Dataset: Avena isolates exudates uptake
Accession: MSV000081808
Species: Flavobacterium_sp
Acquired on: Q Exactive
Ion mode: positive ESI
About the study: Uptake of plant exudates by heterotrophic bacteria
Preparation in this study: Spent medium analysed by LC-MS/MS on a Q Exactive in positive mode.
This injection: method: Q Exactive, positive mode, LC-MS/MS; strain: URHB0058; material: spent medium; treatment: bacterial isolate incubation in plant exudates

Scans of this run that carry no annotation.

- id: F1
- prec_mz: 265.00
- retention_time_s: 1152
Product m/z  int
52.053  4
57.901  3
115.906  3
200.916  4
223.978  30
241.988  100
256.004  32

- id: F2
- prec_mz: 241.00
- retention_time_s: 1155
Product m/z  int
129.908  22
213.994  94
232.004  100

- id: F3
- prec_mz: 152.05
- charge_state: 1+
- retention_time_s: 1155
Product m/z  int
58.066  25
59.074  39
124.988  2
152.048  100

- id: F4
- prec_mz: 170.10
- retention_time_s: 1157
Product m/z  int
72.045  48
83.087  7
89.072  100
129.946  5
170.097  86

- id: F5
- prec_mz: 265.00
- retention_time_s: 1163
Product m/z  int
60.082  2
93.939  3
166.846  3
223.977  38
227.807  3
241.988  100
256.004  26
258.196  3
265.004  78

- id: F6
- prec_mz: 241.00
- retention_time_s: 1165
Product m/z  int
60.740  5
64.876  5
213.993  27
232.004  11
241.004  100

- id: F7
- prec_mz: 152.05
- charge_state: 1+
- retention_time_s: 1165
Product m/z  int
56.924  2
58.066  25
59.074  29
73.004  2
82.040  2
101.869  2
120.894  2
152.048  100

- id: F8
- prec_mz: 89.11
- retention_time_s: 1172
Product m/z  int
70.066  57
71.069  8
72.045  47
72.082  100

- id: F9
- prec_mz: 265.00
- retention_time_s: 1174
Product m/z  int
69.984  3
136.831  3
139.923  3
153.085  3
223.977  36
241.988  100
256.004  28

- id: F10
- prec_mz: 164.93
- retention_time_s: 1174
Product m/z  int
62.983  6
119.020  32
124.025  10
129.058  6
142.035  100
150.024  9
164.931  61

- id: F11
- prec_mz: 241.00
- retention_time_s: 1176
Product m/z  int
54.949  6
73.107  6
213.993  31
223.977  9
232.004  26
241.004  100

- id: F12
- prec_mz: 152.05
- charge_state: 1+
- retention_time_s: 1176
Product m/z  int
58.066  29
59.074  42
64.983  2
69.977  3
71.916  2
80.094  3
152.048  100

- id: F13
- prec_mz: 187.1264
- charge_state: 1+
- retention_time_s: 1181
Product m/z  int
83.087  14
88.022  100
105.049  3
187.127  34

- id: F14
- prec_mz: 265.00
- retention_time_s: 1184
Product m/z  int
59.081  2
102.112  3
121.015  3
223.977  29
241.988  100
256.004  23

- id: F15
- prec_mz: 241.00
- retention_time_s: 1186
Product m/z  int
50.010  17
60.046  25
92.118  21
140.882  20
181.995  21
213.993  86
232.004  100

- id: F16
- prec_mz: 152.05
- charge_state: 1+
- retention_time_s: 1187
Product m/z  int
58.066  30
59.074  36
106.989  2
152.048  100

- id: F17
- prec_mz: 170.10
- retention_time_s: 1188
Product m/z  int
72.045  37
83.087  7
89.072  100
134.027  4
170.097  67

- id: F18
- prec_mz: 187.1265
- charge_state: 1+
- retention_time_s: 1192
Product m/z  int
83.086  16
88.022  100
107.088  3
187.127  35

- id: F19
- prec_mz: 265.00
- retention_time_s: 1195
Product m/z  int
98.091  3
100.064  4
102.936  2
126.916  3
150.150  3
223.977  34
241.988  100
256.005  22

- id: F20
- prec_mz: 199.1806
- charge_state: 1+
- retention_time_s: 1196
Product m/z  int
69.071  13
72.045  3
74.097  100
83.086  3
100.077  25
111.117  15
161.911  3
175.985  5
185.805  3
199.182  25

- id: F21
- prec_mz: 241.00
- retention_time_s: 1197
Product m/z  int
87.125  17
150.956  20
213.993  100
223.978  40
232.004  27

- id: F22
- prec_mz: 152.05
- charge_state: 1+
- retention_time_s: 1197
Product m/z  int
58.066  31
59.074  38
66.986  2
69.979  2
147.051  2
152.048  100

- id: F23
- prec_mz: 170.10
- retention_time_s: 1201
Product m/z  int
72.045  51
83.087  10
85.074  5
89.072  86
170.097  100

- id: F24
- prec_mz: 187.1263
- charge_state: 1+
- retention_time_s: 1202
Product m/z  int
56.037  2
83.087  11
88.022  100
105.049  5
187.127  45

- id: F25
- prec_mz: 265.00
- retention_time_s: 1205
Product m/z  int
91.919  3
223.977  41
241.988  100
256.004  24
265.004  83

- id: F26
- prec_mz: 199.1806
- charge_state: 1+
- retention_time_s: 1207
Product m/z  int
64.026  2
69.071  24
72.045  3
74.097  100
100.076  33
111.117  23
175.986  5
193.086  3
199.181  30

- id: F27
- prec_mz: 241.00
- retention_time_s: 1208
Product m/z  int
119.863  37
213.993  93
232.003  100

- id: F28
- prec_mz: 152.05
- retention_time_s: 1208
Product m/z  int
52.110  2
58.066  27
59.074  38
62.651  2
86.291  3
112.761  3
152.048  100

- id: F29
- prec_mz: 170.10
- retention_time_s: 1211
Product m/z  int
72.045  49
89.072  100
107.104  5
150.176  4
170.097  70

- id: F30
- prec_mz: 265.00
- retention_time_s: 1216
Product m/z  int
125.099  3
223.977  33
241.988  100
256.003  24
